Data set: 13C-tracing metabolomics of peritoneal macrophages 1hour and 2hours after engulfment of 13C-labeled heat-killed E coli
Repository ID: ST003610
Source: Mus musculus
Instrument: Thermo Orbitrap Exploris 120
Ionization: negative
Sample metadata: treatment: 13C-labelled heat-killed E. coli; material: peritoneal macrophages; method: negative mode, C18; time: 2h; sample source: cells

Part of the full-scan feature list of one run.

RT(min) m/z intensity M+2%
0.60 166.018 1.3e6 -
0.60 201.802 7.0e5 -
0.60 167.021 3.3e6 -
0.60 431.091 1.0e6 -
0.60 221.984 6.6e5 -
0.61 271.004 4.0e6 -
0.61 249.022 2.0e6 -
0.61 181.966 2.0e6 -
0.61 145.062 9.7e5 -
0.61 243.966 8.5e5 -
0.61 141.017 4.5e6 -
0.61 127.001 4.5e6 -
0.61 183.963 9.2e5 -
0.61 102.957 7.7e5 -
0.61 126.003 7.5e5 -
0.61 92.928 7.2e5 -
0.61 237.091 4.5e6 5
0.61 215.033 3.0e6 32
0.61 191.995 2.2e6 4
0.61 206.010 9.6e5 -
0.61 305.079 7.9e5 -
0.61 225.062 5.7e5 -
0.61 164.957 5.4e5 -
0.62 209.004 2.2e6 -
0.62 181.072 2.2e6 -
0.62 179.056 2.2e6 -
0.62 116.972 8.3e5 -
0.62 104.954 5.9e5 -
0.62 127.001 2.2e7 1
0.62 141.017 2.1e7 1
0.62 112.986 1.3e7 1
0.62 291.007 4.7e6 -
0.62 276.992 3.4e6 1
0.62 373.011 3.0e6 -
0.62 358.995 2.9e6 2
0.62 305.023 2.7e6 -
0.62 223.020 2.1e6 -
0.62 262.976 1.7e6 -
0.62 344.979 1.7e6 5
0.62 387.026 1.6e6 -
0.62 440.998 1.4e6 -
0.62 455.014 1.4e6 -
0.62 194.989 1.4e6 -
0.62 346.056 1.3e6 -
0.62 426.982 1.1e6 8
0.62 523.001 9.3e5 -
0.62 508.985 7.4e5 -
0.62 330.964 7.3e5 12
0.62 537.017 6.2e5 -
0.62 469.029 5.8e5 -
0.63 388.985 7.4e5 -
0.63 248.960 6.7e5 -
0.63 374.969 6.6e5 -
0.63 156.991 5.9e5 -
0.63 142.975 5.8e5 -
0.65 103.040 7.7e5 -
0.65 116.072 5.4e5 -
0.67 134.047 6.1e5 -
0.68 112.986 8.7e6 -
0.70 127.001 7.9e6 -
0.76 116.929 7.9e5 -
0.79 116.929 8.0e5 -
0.82 112.986 5.9e5 -
0.84 116.929 7.6e5 -
0.86 145.963 1.2e6 -
0.86 116.929 7.4e5 -
0.90 116.929 7.5e5 -
0.90 145.963 1.2e6 -
0.90 202.079 1.2e6 -
0.93 116.929 7.1e5 -
1.05 116.929 6.8e5 -
1.15 116.929 6.7e5 -
1.17 116.929 7.1e5 -
1.19 145.963 1.2e6 -
1.19 116.929 6.8e5 -
1.22 116.929 6.9e5 -
1.27 116.929 7.4e5 -
1.38 116.929 7.0e5 -
1.40 116.929 7.3e5 -
1.62 116.929 6.2e5 -
1.64 112.986 6.0e5 -
1.65 116.929 5.9e5 -
1.67 103.040 6.0e5 -
1.72 103.040 1.2e6 -
1.72 112.986 6.8e5 -
1.74 261.134 6.5e5 -
1.75 168.989 1.1e6 -
1.76 171.103 1.0e6 -
1.77 221.082 2.6e6 -
1.77 239.078 1.4e7 -
1.78 215.129 1.8e6 -
1.79 112.986 1.1e6 -
1.79 447.187 1.3e6 6
1.80 248.080 6.4e6 -
1.80 497.167 1.1e6 7
1.80 103.040 7.2e5 -
1.80 249.078 6.5e5 -
1.80 299.044 2.7e6 10
1.80 353.032 9.1e5 -
1.81 145.963 1.5e6 -
1.81 251.096 1.1e6 -
1.81 185.118 7.3e5 -
1.81 255.088 6.8e5 -
1.81 275.054 8.8e6 41
1.81 187.134 1.1e6 -
1.82 239.078 2.8e7 6
1.82 285.083 1.7e7 7
1.82 299.099 5.5e6 -
1.82 240.077 2.9e6 5
1.82 286.083 1.5e6 6
1.82 228.161 9.0e5 -
1.82 443.142 8.2e5 -
1.82 149.061 5.3e5 -
1.83 112.986 1.2e6 -
1.83 221.067 9.3e5 -
1.83 339.003 8.5e5 9
1.83 276.054 8.6e5 -
1.83 134.895 7.6e5 -
1.83 103.040 7.1e5 -
1.83 533.224 3.2e6 6
1.83 127.001 5.9e5 -
1.84 229.145 6.7e5 -
1.85 207.106 2.0e6 -
1.86 112.986 1.1e6 -
1.86 242.176 1.5e7 1
1.87 315.181 7.7e5 -
1.87 619.261 1.8e6 8
1.87 112.986 1.1e6 -
1.87 222.125 6.8e5 -
1.87 201.150 6.6e5 -
1.88 237.098 1.2e6 12
1.88 283.104 1.0e6 9
1.88 161.100 6.9e5 -
1.88 207.106 2.2e6 -
1.88 345.050 8.6e5 -
1.89 116.929 4.1e6 -
1.89 243.160 2.5e6 -
1.89 253.145 7.9e5 -
1.90 221.121 6.4e6 -
1.90 207.106 2.3e6 -
1.90 106.041 6.3e5 -
1.91 705.298 1.1e6 -
1.92 277.184 2.2e6 4
1.92 329.233 5.7e5 -
1.93 265.148 9.6e6 5
1.93 297.153 8.9e6 5
1.93 215.165 1.7e6 -
1.93 791.335 9.5e5 11
1.93 211.127 9.1e5 -
1.94 213.150 4.1e6 -
1.94 291.200 1.6e6 -
1.94 199.134 6.4e5 -
1.95 145.963 1.4e6 -
1.96 311.169 2.6e7 5
1.96 279.164 9.0e5 -
1.96 293.176 6.4e6 -
1.96 309.174 3.3e6 -
1.96 877.371 5.5e5 -
1.97 329.153 5.5e5 35
1.98 353.200 3.0e6 5
1.99 325.184 2.7e7 4
1.99 277.145 1.1e6 -
1.99 421.227 9.4e5 -
1.99 293.180 2.3e6 4
1.99 397.227 1.2e6 -
2.00 145.963 1.6e6 -
2.00 229.181 5.6e5 -
2.00 441.253 7.3e5 -
2.01 351.073 2.1e6 -
2.01 365.088 1.5e6 9
2.01 339.200 1.6e7 4
2.01 143.108 1.2e6 -
2.02 599.320 9.1e5 -
2.03 337.206 1.4e6 -
2.03 473.283 1.2e6 -
2.03 239.060 4.5e6 13
2.03 223.028 1.6e6 -
2.03 240.059 6.8e5 -
2.04 145.963 1.6e6 -
2.04 417.211 8.6e5 -
2.05 381.232 8.1e5 -
2.06 425.258 5.8e5 -
2.06 395.245 6.8e5 -
2.06 239.129 1.4e6 -
2.06 243.197 1.3e6 -
2.07 903.463 8.5e5 -
2.08 958.518 2.2e6 -
2.08 227.165 6.4e5 -
2.08 116.929 3.4e6 -
2.08 357.123 1.3e6 -
2.08 285.207 7.0e5 -
2.09 945.510 1.9e6 -
2.10 952.518 6.1e5 -
2.10 134.895 4.0e6 -
2.10 960.025 9.1e5 -
2.10 157.123 1.0e7 -
2.10 473.218 3.7e6 6
2.10 459.203 3.2e6 6
2.10 487.419 1.7e6 -
2.10 449.174 1.1e6 37
2.11 421.148 2.4e6 -
2.11 804.576 7.7e5 -
2.11 255.197 2.0e6 -
2.11 446.170 1.0e6 -
2.11 830.592 5.4e5 -
2.12 211.134 3.0e6 -
2.12 366.222 1.3e6 -
2.14 365.164 5.5e6 3
2.14 429.180 1.5e6 -
2.14 313.239 1.1e6 -
2.14 257.212 8.1e5 -
2.14 443.196 6.8e5 -
2.14 371.138 5.7e5 -
2.15 171.139 1.2e6 -
2.15 403.289 1.1e6 -
2.15 375.277 7.2e5 -
2.15 269.212 8.5e5 -
2.16 315.254 1.4e7 1
2.16 419.151 5.1e6 -
2.16 351.231 2.4e6 33
2.16 383.175 8.6e5 -
2.16 257.176 2.0e7 -
2.16 587.471 3.3e6 11
2.16 563.381 1.5e6 -
2.16 428.874 8.0e5 -
2.16 430.871 5.9e5 -
2.17 171.139 4.2e6 -
2.17 145.963 2.0e6 -
2.17 367.161 5.8e5 -
2.18 313.079 2.4e6 -
2.18 465.305 1.7e6 -
2.18 314.078 6.1e5 -
2.19 171.139 1.3e7 -
2.19 116.929 4.8e6 -
2.19 501.435 3.4e6 5
2.19 477.344 1.3e6 -
2.19 375.309 9.8e5 -
2.19 411.170 6.0e6 -
2.19 366.222 2.6e6 -
2.19 375.278 8.6e5 -
2.20 351.203 4.2e7 2
2.20 352.202 1.8e6 -
2.20 347.262 1.4e6 -
2.20 366.163 5.6e5 -
2.21 520.394 5.7e6 -
2.21 271.228 3.4e6 -
2.21 449.295 2.4e6 -
2.21 413.166 6.9e5 -
2.21 134.895 7.5e6 -
2.22 327.254 1.0e6 -
2.22 519.391 1.7e7 -
2.22 533.406 1.0e7 -
2.22 306.197 1.6e6 -
2.22 687.579 9.4e5 -
2.22 521.397 9.3e5 -
2.22 617.482 7.3e5 -
2.22 818.592 6.8e5 -
2.23 389.309 1.6e8 4
2.23 375.293 1.3e8 3
2.23 365.219 2.1e7 -
2.23 305.197 2.1e7 -
2.23 467.287 8.7e6 -
2.23 361.278 1.9e6 -
2.23 307.194 1.6e6 -
2.23 451.292 1.2e6 -
2.23 313.239 8.6e5 -
2.23 403.325 8.5e5 -
2.23 391.289 7.6e5 -
2.23 611.402 7.5e5 14
2.23 450.297 6.3e5 -
2.23 580.360 6.1e5 -
2.23 829.973 5.8e5 -
2.23 521.387 1.1e6 -
2.23 843.483 8.2e5 -
2.23 701.594 7.2e5 -
2.24 269.212 1.1e6 -
2.24 535.403 5.5e5 -
2.24 865.502 2.7e6 -
2.24 470.261 1.6e6 -
2.24 473.385 1.5e6 -
2.24 116.929 1.4e7 -
2.24 453.271 8.1e6 -
2.24 534.409 3.2e6 -
2.24 425.185 3.2e6 -
2.24 306.201 2.8e6 -
2.24 579.358 1.7e6 -
2.24 597.368 7.5e5 -
2.24 469.283 6.6e5 -
2.24 688.581 6.4e5 -
2.26 136.892 3.3e6 -
2.26 117.929 2.5e6 -
2.26 392.309 1.4e6 -
2.26 426.188 7.0e5 -
2.26 604.462 6.5e5 -
2.26 389.331 6.0e5 -
2.26 391.315 3.8e6 -
2.26 366.222 2.8e6 -
2.26 841.502 1.9e6 -
2.26 367.215 1.5e6 -
2.26 417.341 9.5e5 -
2.26 611.384 5.9e5 -
2.26 408.269 5.8e5 -
2.27 536.381 1.1e6 -
2.27 255.233 1.0e6 -
2.27 411.234 5.9e5 -
2.27 158.939 1.6e6 -
2.27 836.475 5.7e5 -
2.28 116.929 2.6e7 -
2.28 185.155 1.4e6 -
2.28 515.450 1.1e6 -
2.28 389.326 1.0e6 -
2.28 595.388 5.7e5 -
2.28 788.545 6.2e6 -
2.28 817.503 4.7e6 -
2.28 834.529 2.8e6 -
2.28 407.265 2.2e6 -
2.28 297.244 1.3e6 -
2.28 790.551 9.7e5 -
2.28 831.460 8.3e5 -
2.28 700.529 7.3e5 -
2.28 734.534 6.3e5 -
2.28 758.498 6.0e5 -
2.29 593.373 1.0e6 -
2.29 283.264 8.1e5 -
2.29 117.929 2.8e6 -
2.29 158.939 2.0e6 -
2.30 867.518 1.3e6 -
2.30 835.973 5.6e5 -
2.30 135.945 5.4e5 -
2.31 842.981 7.7e5 -
2.31 199.170 6.7e5 -
2.31 535.413 5.6e5 -
2.31 202.079 3.7e6 -
2.31 838.561 2.5e6 -
2.31 468.290 2.2e6 -
2.31 114.934 1.5e6 -
2.31 533.352 9.0e5 -
2.31 366.218 7.3e5 -
2.31 381.260 7.1e5 -
2.31 345.168 6.9e5 -
2.31 830.958 6.8e5 -
2.31 521.219 6.1e5 -
2.32 793.502 1.9e6 14
2.32 165.041 1.4e6 -
2.32 467.232 6.2e5 -
2.32 423.074 5.8e5 -
2.33 816.576 1.0e6 -
2.33 843.518 1.0e6 -
2.33 134.895 9.9e6 -
2.33 810.529 9.2e6 15
2.33 789.548 3.1e6 -
2.33 836.545 1.9e6 -
2.33 325.184 1.8e6 -
2.33 839.564 1.5e6 -
2.33 389.292 7.7e5 -
2.33 745.558 7.3e5 -
2.33 375.279 6.2e5 -
2.33 379.244 6.7e5 -
2.34 869.534 1.9e6 15
2.34 401.141 1.7e6 -
2.34 344.175 1.3e6 -
2.34 397.255 1.3e6 -
2.34 329.288 1.1e6 -
2.34 769.503 1.3e6 -
2.34 881.518 6.2e5 -
2.36 342.173 1.2e6 -
2.36 339.200 1.0e6 -
2.36 297.153 8.4e5 -
2.36 277.184 6.2e5 -
2.36 116.929 3.1e7 -
2.36 443.242 2.3e7 -
2.36 445.239 9.2e6 -
2.36 563.248 7.0e5 -
2.37 205.160 1.0e6 -
2.37 403.138 7.5e5 -
2.37 341.174 2.4e7 39
2.37 819.518 9.4e6 14
2.37 446.243 2.0e6 -
2.37 135.895 1.7e6 -
2.37 199.170 1.4e6 -
2.37 265.148 1.1e6 -
2.37 112.986 8.3e5 -
2.37 845.534 8.0e5 -
2.37 367.269 7.2e5 -
2.37 344.170 5.6e5 -
2.38 299.259 8.4e5 -
2.38 83.025 7.3e5 -
2.38 389.326 7.2e5 -
2.38 199.170 2.5e6 -
2.38 529.466 2.0e6 -
2.38 505.375 5.4e5 -
2.39 857.519 8.8e6 -
2.40 883.534 9.3e6 -
2.40 117.929 3.9e6 -
2.40 271.228 1.0e6 -
2.41 116.929 3.3e7 -
2.41 760.514 1.6e6 -
2.41 203.082 7.0e5 -
2.41 311.169 2.0e6 -
2.41 367.269 1.1e6 -
